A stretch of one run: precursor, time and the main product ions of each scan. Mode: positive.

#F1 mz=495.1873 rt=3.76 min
85.036   3.39
100.039   3.73
115.052   6.19
147.041   4.92
161.062   11.36
163.083   2.80
167.075   2.71
189.054   100.00
190.055   13.05
190.090   3.39
191.082   11.78
192.068   3.31
195.020   2.71
208.109   9.58
286.986   2.71
287.134   3.73
300.118   3.22
306.130   3.22
307.142   54.74
308.127   6.61
356.026   2.88
363.184   2.71
377.115   2.71
379.129   4.49
395.294   2.80
398.145   3.13
448.136   2.71
479.234   3.31

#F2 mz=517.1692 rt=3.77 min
125.060   10.31
134.071   10.31
140.072   10.31
179.003   9.28
189.026   11.00
192.028   10.31
208.064   9.28
215.143   8.94
216.103   10.31
275.807   11.34
294.047   8.94
297.042   10.31
307.015   11.00
354.083   10.65
363.379   9.97
375.126   12.37
375.899   9.62
399.078   10.31
400.122   39.53
427.046   9.97
428.371   12.37
439.010   10.31
452.827   10.31
456.199   9.97
463.266   14.09
464.279   15.47
508.773   9.97
517.170   100.00

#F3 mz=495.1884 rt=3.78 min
115.055   9.26
130.062   4.07
133.065   9.12
147.045   5.19
161.060   7.43
162.111   4.07
170.103   3.93
171.043   9.12
188.078   5.61
189.053   100.00
190.056   21.03
191.084   10.80
208.107   6.03
218.099   3.79
249.157   4.35
263.050   3.79
307.139   60.60
308.137   17.25
313.060   3.79
321.159   5.33
362.103   5.05
379.120   5.47
396.173   4.63
452.035   5.05
457.701   5.75
477.506   4.49
485.705   3.93
493.177   5.33

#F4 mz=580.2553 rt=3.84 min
126.020   9.71
143.050   10.24
144.849   11.81
147.050   14.17
168.080   10.76
183.100   8.66
184.109   8.66
185.110   41.21
186.111   10.76
189.055   64.84
190.057   9.19
191.059   8.40
258.119   13.12
271.028   8.92
271.062   8.40
275.149   71.39
328.139   9.71
341.130   13.12
363.182   16.80
366.102   9.19
415.243   10.50
438.537   8.92
463.198   100.00
464.198   44.87
465.211   9.71
521.502   9.97
551.234   34.91
580.254   60.89

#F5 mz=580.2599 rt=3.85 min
82.062   9.83
133.069   13.56
168.085   17.63
171.042   26.78
173.107   16.61
186.100   14.92
189.054   100.00
190.059   25.07
191.079   15.26
231.129   11.19
232.115   11.87
235.109   11.19
258.119   15.26
275.150   43.04
338.117   18.64
345.167   27.81
346.160   15.93
363.181   23.73
395.159   11.87
405.149   11.19
437.946   15.59
463.196   73.54
464.189   14.58
465.205   10.17
546.626   10.85
551.228   38.65
552.243   10.17
580.263   38.65

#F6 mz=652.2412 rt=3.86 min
133.066   11.69
152.078   8.09
179.085   7.87
189.006   7.64
189.053   100.00
190.059   19.56
191.081   6.74
251.077   6.52
258.119   17.98
274.124   7.87
275.149   13.04
281.911   6.96
395.283   7.42
409.057   7.64
443.045   7.42
447.171   15.05
463.112   6.96
464.191   69.87
465.193   16.17
507.221   6.96
510.961   7.42
526.858   6.74
540.644   6.74
542.249   7.42
561.539   7.19
568.660   10.78
620.957   6.96
652.250   13.71

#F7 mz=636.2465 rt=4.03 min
119.048   10.58
147.043   14.75
161.056   9.61
165.085   8.65
189.053   92.29
191.059   9.94
204.091   10.89
241.119   12.82
250.932   9.30
301.122   11.86
337.113   12.50
347.156   15.71
411.131   14.75
431.178   20.19
448.203   100.00
449.204   12.82
476.020   12.50
484.580   8.97
518.761   8.65
525.115   9.94
529.022   8.65
551.551   9.61
553.811   9.30
569.642   11.22
593.239   9.30
605.122   11.54
626.548   9.30
636.247   38.45

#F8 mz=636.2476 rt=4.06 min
86.095   8.35
115.030   4.90
116.057   5.08
136.079   4.54
146.064   8.35
147.041   12.52
147.088   7.44
154.087   7.44
161.059   8.17
171.042   9.98
173.078   9.44
189.056   100.00
190.045   5.08
204.087   7.26
221.045   8.71
258.124   6.53
291.682   5.26
350.974   5.26
356.137   5.81
431.082   5.81
431.185   12.16
448.157   10.71
448.200   40.28
501.185   6.53
502.992   5.81
528.218   6.35
539.304   5.44
550.021   7.08

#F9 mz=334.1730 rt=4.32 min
149.058   43.75
149.114   42.50
151.008   46.24
162.144   32.50
175.144   33.74
188.088   33.74
198.122   41.26
212.111   33.74
214.161   41.26
217.047   61.23
220.155   42.50
228.148   36.25
236.134   32.50
237.033   33.74
237.146   100.00
245.150   32.50
249.158   43.75
255.156   64.99
255.207   39.99
275.039   33.74
276.172   39.99
278.156   32.50
303.128   47.51
306.861   31.25
307.162   85.01
312.971   33.74
317.066   31.25
334.178   87.50

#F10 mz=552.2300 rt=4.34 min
81.070   4.37
187.148   6.99
229.188   4.52
235.067   4.23
237.101   4.37
269.108   5.54
272.997   5.39
277.111   5.10
355.266   5.83
395.221   25.07
413.238   53.96
414.238   13.56
431.251   19.68
432.252   9.19
437.651   4.67
449.238   4.37
493.111   4.67
493.196   24.05
494.196   12.83
511.160   5.83
511.209   19.53
512.211   9.91
513.204   12.83
529.215   100.00
530.216   31.64
531.224   9.19
532.158   5.83
552.224   4.67

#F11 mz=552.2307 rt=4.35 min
119.085   6.22
133.108   4.45
161.131   3.62
201.165   3.90
249.079   3.71
251.098   4.54
281.071   4.73
331.164   5.29
349.070   4.08
382.331   3.99
395.225   28.10
396.231   10.30
413.235   46.48
414.239   8.91
431.247   30.71
432.245   4.64
492.340   4.27
493.193   22.35
494.199   13.82
495.177   5.75
511.203   32.28
511.623   4.08
512.205   10.94
513.226   4.54
529.215   100.00
530.216   34.03
547.230   3.62
552.235   4.54

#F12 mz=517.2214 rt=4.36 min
91.052   8.64
142.939   100.00
143.920   8.91
143.941   6.68
158.014   7.52
177.096   6.68
189.054   17.55
202.951   7.24
213.163   6.41
239.139   7.24
271.886   10.58
295.222   6.68
330.240   6.68
339.248   7.52
345.042   8.64
359.187   6.96
375.223   9.19
388.861   6.96
414.199   7.24
437.021   6.68
437.261   9.47
460.204   8.36
461.860   10.31
464.800   11.98
484.965   6.68
497.159   8.36
499.322   9.75
517.217   59.03

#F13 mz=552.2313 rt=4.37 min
107.085   7.84
190.956   4.05
251.095   5.00
267.108   4.74
269.103   5.00
273.007   5.00
283.126   4.65
385.209   6.38
395.225   23.54
413.239   37.23
414.238   15.77
431.247   21.29
432.215   3.96
432.244   5.09
449.265   9.91
493.196   25.34
494.208   15.77
495.202   7.07
511.206   27.42
512.207   13.45
513.212   4.57
529.121   5.17
529.215   100.00
530.217   23.79
531.213   11.98
547.229   6.12
550.405   4.40
552.235   5.86

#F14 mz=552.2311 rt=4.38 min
161.132   3.70
349.062   3.14
395.226   22.40
396.225   3.30
413.236   53.61
414.242   15.01
431.204   5.27
431.247   20.91
432.249   9.99
449.266   9.59
450.266   3.62
493.195   18.08
494.191   7.47
494.207   6.76
495.197   3.22
495.268   2.99
511.203   25.07
511.615   2.83
512.213   6.92
513.215   6.29
529.213   100.00
530.219   37.50
531.205   10.69
532.217   3.46
534.213   4.79
547.222   4.01
549.328   3.54
552.235   4.40

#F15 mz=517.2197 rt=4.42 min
132.073   6.01
142.020   9.61
142.938   100.00
149.096   9.91
160.950   13.21
162.115   21.02
171.079   6.91
189.066   7.81
210.898   7.21
220.079   7.21
233.982   9.61
266.177   7.81
268.013   9.31
311.150   6.60
324.149   6.91
339.128   10.21
339.278   8.71
357.271   6.60
389.035   6.30
401.002   6.60
426.167   9.91
436.271   6.91
466.005   6.60
483.268   6.30
498.353   6.91
503.330   10.51
515.371   10.81
517.222   83.79

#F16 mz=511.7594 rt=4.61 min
95.085   5.14
109.100   9.64
137.098   7.07
149.131   5.53
163.148   5.65
189.011   6.68
189.060   7.97
201.165   5.78
219.020   11.95
227.178   7.97
237.025   10.03
279.043   9.90
280.041   6.17
280.062   8.87
329.051   5.65
335.021   5.78
349.081   5.27
367.079   5.01
425.099   9.64
427.207   5.01
481.090   11.31
482.099   6.56
491.249   10.93
498.065   5.65
500.245   100.00
500.676   5.14
500.753   85.84
501.255   14.53

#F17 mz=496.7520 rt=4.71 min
105.072   11.59
142.940   26.15
147.068   9.70
172.018   10.24
182.998   8.89
187.146   9.97
192.030   8.62
215.186   9.70
249.024   8.89
257.077   9.70
269.067   7.82
269.117   8.09
305.024   9.70
311.264   9.44
313.005   7.28
323.034   13.75
340.085   7.82
400.662   8.36
413.215   7.55
414.208   8.89
451.069   18.32
472.528   10.78
476.462   7.55
482.881   9.44
485.241   100.00
485.684   7.55
485.745   58.50
486.250   23.45

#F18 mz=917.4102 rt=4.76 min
180.947   4.59
245.057   5.60
279.038   6.60
323.100   6.46
347.055   5.31
389.104   20.52
396.760   5.16
407.115   52.34
408.115   8.75
423.358   7.17
424.353   6.46
433.102   11.19
434.102   5.88
441.373   9.75
451.108   16.78
486.336   4.73
489.299   20.52
490.298   11.05
491.309   4.45
523.286   6.03
602.096   4.59
779.054   4.59
869.445   5.16
873.423   10.76
874.419   6.74
875.444   7.60
889.361   4.73
917.418   100.00

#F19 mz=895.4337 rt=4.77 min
105.014   4.37
127.038   7.20
145.048   4.53
147.116   3.89
171.114   3.89
175.148   5.46
185.134   5.88
203.181   6.04
231.056   5.65
231.136   4.43
249.062   7.58
281.227   4.11
393.103   4.08
403.303   4.50
421.309   28.78
422.315   8.06
439.319   18.18
440.326   7.39
449.306   11.66
450.311   4.34
467.319   31.35
468.317   10.44
485.327   100.00
486.330   28.47
697.361   8.74
733.381   29.00
734.387   15.36
735.378   3.95

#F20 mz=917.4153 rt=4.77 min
141.015   3.10
161.095   2.93
209.928   2.76
219.161   3.10
230.759   3.27
347.096   3.79
365.109   4.91
389.099   3.88
407.115   22.33
414.087   2.59
433.084   3.71
441.389   3.27
451.109   13.01
489.295   5.43
490.295   5.34
558.435   3.19
686.369   2.84
709.391   3.88
743.428   2.59
752.874   2.76
776.680   2.50
804.215   3.10
833.377   2.76
837.755   2.50
873.427   23.54
874.417   7.59
914.986   3.27
917.412   100.00

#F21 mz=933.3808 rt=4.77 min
179.016   8.12
201.002   12.56
219.019   17.02
227.237   7.86
245.034   8.64
279.038   36.13
297.006   8.90
309.139   9.16
313.273   8.12
383.186   10.21
434.050   7.86
489.139   9.42
489.206   9.16
489.299   14.66
505.265   32.98
506.258   11.25
511.278   14.14
523.275   17.80
583.259   8.12
711.377   13.61
727.345   14.92
755.373   16.75
889.395   24.61
890.482   10.99
891.391   13.09
931.392   13.88
931.435   13.09
933.387   100.00

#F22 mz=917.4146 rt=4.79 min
95.083   6.65
162.120   6.80
245.064   4.38
263.058   6.49
337.965   4.68
389.100   9.36
390.107   6.65
407.120   19.34
415.089   4.53
451.114   12.08
464.305   5.59
467.225   6.04
488.051   5.29
489.291   12.38
490.296   4.98
547.145   4.23
591.217   4.38
650.858   5.44
727.872   5.14
745.426   4.38
746.757   5.29
770.668   4.23
774.740   4.23
810.570   4.83
873.429   5.74
874.452   8.46
914.985   6.04
917.419   100.00

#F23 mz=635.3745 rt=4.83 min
115.039   7.55
157.014   11.00
179.074   7.55
191.075   9.75
202.091   8.18
204.087   7.86
210.110   8.49
299.139   9.75
357.258   7.86
359.218   8.49
418.088   8.18
430.839   11.32
448.210   8.81
451.268   9.12
459.351   36.47
460.350   16.98
461.321   8.49
478.344   8.49
502.536   9.12
537.146   11.63
555.167   10.69
579.527   8.81
586.749   8.18
590.556   8.49
597.277   7.86
613.003   12.89
627.994   7.86
635.369   100.00

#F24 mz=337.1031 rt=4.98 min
98.058   3.49
127.041   2.15
133.109   4.02
138.096   3.49
160.990   3.49
219.033   2.95
222.940   4.02
245.152   3.08
248.166   3.22
252.932   2.82
258.138   2.82
267.028   2.68
271.041   2.28
273.045   2.55
274.972   2.41
285.083   4.16
291.020   3.22
292.188   4.02
296.240   3.89
297.036   2.55
304.930   2.55
313.210   2.41
321.236   2.55
323.064   4.56
335.038   2.55
335.217   11.13
335.309   2.82
337.101   100.00

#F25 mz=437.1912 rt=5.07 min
95.086   4.85
162.917   5.51
172.118   7.05
241.953   6.39
246.070   5.73
247.121   5.29
260.072   4.41
269.915   6.17
275.149   5.29
279.114   6.39
285.102   4.85
292.038   7.27
311.821   7.49
312.130   5.29
328.077   5.29
329.823   5.29
336.948   5.29
337.181   4.41
374.679   5.51
379.046   5.95
384.694   6.61
390.997   7.93
397.166   5.73
401.309   7.05
415.082   4.18
425.173   6.83
435.282   4.41
437.194   100.00

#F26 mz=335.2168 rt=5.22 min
81.062   71.91
84.962   100.00
109.064   53.13
140.044   59.37
172.993   90.66
210.989   62.51
256.038   59.37
289.900   71.91
290.982   93.73
299.195   87.52
301.215   59.37
309.896   78.12
313.114   50.00
315.134   50.00
333.219   53.13
333.276   81.25

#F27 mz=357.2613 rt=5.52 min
117.029   5.25
132.016   4.70
136.080   4.42
157.079   7.18
161.005   5.80
165.158   5.52
173.028   8.56
177.128   8.56
181.123   6.08
192.884   7.73
221.937   5.80
261.066   6.90
275.026   5.80
275.213   4.97
293.205   4.97
298.141   6.08
299.215   8.01
302.099   5.80
303.171   9.94
312.270   4.70
314.128   6.90
323.092   5.80
331.225   6.90
337.296   8.29
340.163   4.97
351.054   5.52
355.279   5.80
357.266   100.00

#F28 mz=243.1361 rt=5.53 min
107.965   7.61
118.059   5.44
133.098   6.52
143.996   8.15
161.041   10.87
162.069   6.79
166.074   7.61
170.094   9.51
174.981   4.62
183.030   5.71
187.963   7.07
197.131   5.44
199.228   6.25
214.003   7.88
222.262   8.97
223.075   4.89
230.121   5.71
238.058   7.34
243.137   100.00

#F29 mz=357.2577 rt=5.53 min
96.087   5.83
101.060   5.83
126.093   10.83
130.053   10.83
132.059   6.67
149.133   6.11
153.112   6.11
163.115   5.00
165.014   4.72
171.012   7.50
175.125   5.55
226.918   5.28
263.232   4.72
263.973   6.39
271.989   6.11
283.898   8.89
298.962   9.17
305.072   6.67
319.173   9.17
340.239   5.83
341.190   5.55
342.303   5.83
350.188   7.78
357.261   100.00

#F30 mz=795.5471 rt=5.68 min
162.092   1.96
175.999   2.02
185.078   2.77
250.973   1.50
269.017   1.50
296.936   1.61
309.023   1.50
344.118   1.61
395.157   1.73
409.240   1.44
419.033   2.13
458.181   1.96
538.528   2.42
550.128   2.25
593.741   1.67
659.154   1.56
663.014   1.56
663.979   1.61
678.987   1.56
695.218   1.67
740.497   1.61
751.433   1.79
761.662   2.08
791.544   1.50
792.632   2.25
793.053   1.90
793.168   1.67
795.545   100.00

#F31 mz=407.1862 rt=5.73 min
96.061   7.45
161.099   6.20
169.194   6.20
192.905   5.46
229.202   12.41
232.933   3.97
238.081   7.45
248.848   4.96
254.253   4.71
262.094   9.43
264.255   5.21
268.164   5.95
309.997   5.21
315.196   4.96
335.039   4.71
339.220   4.47
340.995   4.96
342.945   6.45
349.233   7.20
352.670   4.96
357.067   6.70
379.182   4.22
383.242   5.21
386.312   4.96
399.359   5.46
401.130   5.21
405.181   6.20
407.183   100.00

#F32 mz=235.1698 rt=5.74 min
99.987   7.24
107.037   10.14
125.028   8.98
163.030   5.51
179.109   8.40
192.952   7.82
202.137   10.72
209.963   6.09
211.984   11.02
213.078   5.51
235.172   100.00

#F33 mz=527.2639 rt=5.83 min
81.074   8.56
88.035   8.84
113.962   6.35
121.099   11.05
142.938   100.00
160.944   6.35
175.959   6.35
180.051   6.35
213.122   8.84
233.156   6.90
244.169   5.80
256.970   8.84
263.034   5.80
282.280   6.63
294.153   9.39
297.012   6.35
339.293   8.01
341.309   27.91
342.309   5.80
370.155   9.94
411.967   8.56
423.188   5.80
433.015   7.46
441.991   6.90
477.093   6.63
479.174   6.63
486.177   7.18
515.589   12.71

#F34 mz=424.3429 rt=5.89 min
85.028   37.23
117.086   7.24
121.072   8.28
148.072   10.00
162.112   13.10
167.037   7.24
176.977   7.59
199.102   7.59
199.119   9.66
201.163   7.59
203.010   7.59
249.109   6.90
279.192   9.31
285.909   6.90
289.124   7.24
327.999   11.38
335.039   14.14
357.778   9.66
366.136   6.90
387.204   11.38
401.839   7.93
402.491   8.97
414.789   9.66
419.174   10.00
422.256   11.38
422.323   17.24
422.344   19.65
424.347   100.00

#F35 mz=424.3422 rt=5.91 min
85.027   46.19
86.012   6.30
86.030   11.29
94.071   7.87
113.058   7.87
131.088   10.76
132.100   6.56
133.099   7.61
144.102   4.99
152.063   12.34
163.111   5.77
167.939   4.72
193.165   5.25
194.962   8.14
228.954   8.40
243.153   6.04
245.230   13.39
277.229   5.51
279.157   5.51
283.096   6.04
285.239   5.51
363.259   6.82
363.294   6.30
374.859   4.72
377.256   5.25
394.082   10.24
422.332   32.03
424.348   100.00

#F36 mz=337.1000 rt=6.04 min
81.069   59.45
95.046   73.00
136.938   67.59
182.019   70.27
196.091   59.45
210.899   97.27
273.104   48.64
273.224   54.05
275.017   100.00
279.152   43.25
286.154   64.86
287.098   62.18
298.307   70.27
306.930   70.27
313.194   51.36
321.238   51.36
332.154   45.95
335.165   59.45

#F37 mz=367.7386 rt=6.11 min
84.960   16.39
162.018   15.30
178.048   27.32
184.077   68.31
190.964   21.31
257.140   40.43
258.147   32.79
267.330   24.58
267.813   20.21
273.088   19.13
275.156   90.72
276.163   32.25
277.152   100.00
286.161   51.37
293.163   40.43
297.052   16.94
297.167   28.42
299.106   15.84
301.149   16.94
303.152   38.79
313.206   22.95
315.104   16.39
331.130   21.86
331.216   17.48
341.235   18.03
353.240   19.13
359.744   19.13
366.238   17.48

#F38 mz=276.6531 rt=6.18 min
97.101   41.38
104.109   58.64
111.084   56.88
112.986   39.65
124.998   60.35
136.921   34.47
150.038   58.64
167.047   56.88
170.958   68.95
180.955   32.76
183.180   44.82
184.077   41.38
200.035   48.27
212.988   56.88
221.117   41.38
231.936   50.00
239.234   39.65
240.041   41.38
244.987   32.76
253.002   48.27
254.031   36.21
257.156   44.82
267.159   60.35
267.849   100.00
268.150   58.64
268.760   36.21
275.077   43.12
275.140   32.76

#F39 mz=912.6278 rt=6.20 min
104.108   28.42
140.070   7.87
196.052   7.87
220.110   8.56
238.920   7.53
239.050   7.53
255.214   8.90
271.150   7.19
299.064   7.87
317.071   10.95
401.265   8.56
467.176   7.87
499.172   9.24
500.193   11.98
518.322   19.86
565.310   7.53
570.285   7.53
681.355   12.33
691.186   7.87
722.696   8.90
809.312   7.87
822.778   10.28
893.595   8.22
896.265   8.56
909.688   9.24
911.000   7.87
911.050   7.87
912.635   100.00

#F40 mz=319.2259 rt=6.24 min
86.096   7.96
98.986   13.06
140.004   7.01
140.032   8.92
151.045   7.64
162.949   7.96
176.050   10.83
184.074   6.37
190.961   10.51
196.028   7.96
200.053   8.92
203.016   6.69
203.045   8.92
225.100   7.64
258.025   12.10
265.124   7.32
268.072   7.32
274.917   7.64
275.152   9.55
277.153   12.42
286.150   8.60
297.679   15.60
298.677   10.83
303.180   13.70
303.237   7.01
317.201   6.69
317.330   6.69
319.224   100.00

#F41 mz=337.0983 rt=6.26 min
83.087   41.69
105.072   35.01
108.085   56.65
138.930   35.01
142.932   61.70
149.014   40.01
184.048   35.01
184.074   100.00
220.129   33.35
226.897   38.35
227.087   33.35
251.990   38.35
255.991   31.67
264.143   35.01
281.250   31.67
293.195   38.35
311.665   51.68
320.955   33.35
330.927   33.35
335.178   68.33

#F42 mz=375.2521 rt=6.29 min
81.075   11.36
86.096   5.68
112.084   5.11
144.066   5.68
151.148   6.25
154.939   4.83
195.094   4.54
219.135   5.11
228.983   4.54
245.072   5.68
265.257   4.83
281.023   6.54
289.941   6.82
291.111   5.97
301.153   5.11
303.980   5.40
304.276   4.83
314.875   5.11
319.310   4.83
347.106   7.39
353.209   5.40
359.043   10.23
373.208   9.09
373.246   7.39
373.353   7.10
375.250   100.00

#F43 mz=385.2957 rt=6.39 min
84.082   6.88
85.028   22.46
97.063   8.98
122.105   7.78
125.032   7.48
129.035   6.59
135.098   7.18
141.056   8.98
144.102   6.88
159.117   6.59
168.181   8.08
185.081   7.78
205.048   10.18
224.106   5.99
255.124   6.59
257.009   7.48
267.274   7.78
293.279   8.98
310.957   6.29
323.315   6.59
334.142   7.78
346.097   7.78
347.405   8.69
357.199   6.88
357.915   6.88
361.026   6.59
367.329   8.69
385.293   100.00

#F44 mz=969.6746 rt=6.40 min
104.109   6.12
117.079   5.36
121.101   5.87
140.072   5.36
243.019   5.36
313.273   6.88
324.952   5.36
350.933   6.63
365.303   10.21
375.899   5.61
416.073   5.36
420.931   5.10
455.349   5.87
458.157   5.87
476.284   5.10
555.037   5.61
580.174   5.10
628.203   5.61
668.239   5.36
696.777   6.63
783.431   6.88
821.073   6.12
875.152   5.36
912.566   9.44
925.044   5.36
929.070   5.36
966.731   7.40
969.669   100.00

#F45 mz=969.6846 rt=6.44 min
104.107   4.96
105.112   6.20
140.074   4.96
140.909   4.96
181.954   5.95
246.919   4.47
273.953   4.96
286.988   5.21
311.085   5.21
319.189   5.95
356.907   6.45
470.169   5.71
502.292   4.96
518.322   7.69
542.221   4.71
571.280   4.96
574.521   6.20
601.846   8.19
730.103   5.21
764.684   4.71
804.962   5.71
820.652   4.96
829.073   5.46
839.456   5.46
871.317   5.21
881.210   5.21
896.163   8.44
969.671   100.00

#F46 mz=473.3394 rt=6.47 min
95.090   9.75
121.101   5.01
131.082   8.07
155.960   7.80
158.970   5.01
159.004   6.68
173.021   6.13
195.013   5.29
203.045   6.68
243.136   4.74
251.046   5.57
256.969   6.13
280.312   8.07
311.187   5.85
313.274   5.29
315.128   7.80
334.844   8.07
347.190   5.01
365.226   4.74
383.147   7.52
403.920   6.68
432.075   6.96
452.832   6.41
463.042   5.57
470.330   12.82
470.504   5.29
473.343   100.00

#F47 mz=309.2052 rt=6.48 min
81.073   5.81
161.058   7.56
169.088   7.27
187.075   5.52
188.991   7.27
221.153   5.52
223.122   6.98
224.943   7.27
240.104   4.94
262.972   9.01
268.112   7.27
272.115   6.40
278.128   8.43
309.203   100.00

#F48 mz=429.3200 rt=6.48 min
84.959   5.85
85.030   21.73
111.121   6.13
115.077   6.68
152.154   7.52
164.933   5.57
180.956   6.13
233.802   8.91
244.023   9.75
248.971   6.13
264.996   6.41
265.211   5.85
267.264   7.24
297.960   7.80
310.279   6.96
311.114   11.15
313.272   6.41
345.149   8.36
354.121   5.29
364.357   7.24
388.017   6.41
394.982   9.47
415.326   7.24
426.304   12.26
426.361   30.37
427.217   6.68
427.358   50.44
429.323   100.00

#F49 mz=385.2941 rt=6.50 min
84.082   5.40
97.065   3.99
101.019   5.87
107.045   5.87
145.101   6.57
147.113   4.93
175.139   3.76
176.936   6.57
201.006   4.46
206.022   7.04
225.063   4.69
243.046   6.81
296.255   7.51
297.257   8.69
307.117   7.98
317.206   4.46
327.226   6.57
338.324   3.76
344.228   3.99
356.190   5.63
366.321   3.99
382.080   3.99
383.282   3.99
385.291   100.00

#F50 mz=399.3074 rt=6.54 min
85.029   100.00
85.105   11.24
86.033   10.08
97.065   11.24
107.085   11.63
144.105   9.30
160.057   8.14
160.075   9.30
169.092   9.69
184.076   12.79
189.041   9.30
204.182   8.53
235.208   10.08
245.156   9.69
251.010   10.85
260.107   8.92
270.852   8.14
277.212   9.30
308.904   9.69
341.262   12.40
348.985   8.53
364.322   9.69
367.999   10.08
379.679   13.56
397.235   8.14
397.258   9.30
397.292   11.24
399.313   71.34

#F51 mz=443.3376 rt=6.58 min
83.084   4.53
85.090   5.07
109.105   6.70
128.951   3.81
130.067   4.17
145.033   3.26
156.016   5.80
164.930   3.44
166.051   4.71
182.079   4.17
188.999   4.17
252.232   3.44
281.246   5.62
325.275   4.17
327.678   4.71
334.354   3.44
354.125   4.71
370.988   3.81
380.971   3.81
388.333   3.81
398.262   3.44
406.798   5.98
422.364   3.62
423.237   3.81
427.354   4.53
433.062   6.16
441.332   6.70
443.337   100.00

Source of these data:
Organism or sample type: Homo sapiens
Instrument: impact
Preparation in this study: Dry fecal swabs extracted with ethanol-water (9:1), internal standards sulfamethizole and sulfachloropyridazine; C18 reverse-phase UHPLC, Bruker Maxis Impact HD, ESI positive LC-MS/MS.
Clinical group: healthy
Time: day 0
Material: feces
Method: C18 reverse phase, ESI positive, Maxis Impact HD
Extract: ethanol-water (9:1)
Dataset: Malawi Legume Study
Keywords: Stool, metabolomics
Accession: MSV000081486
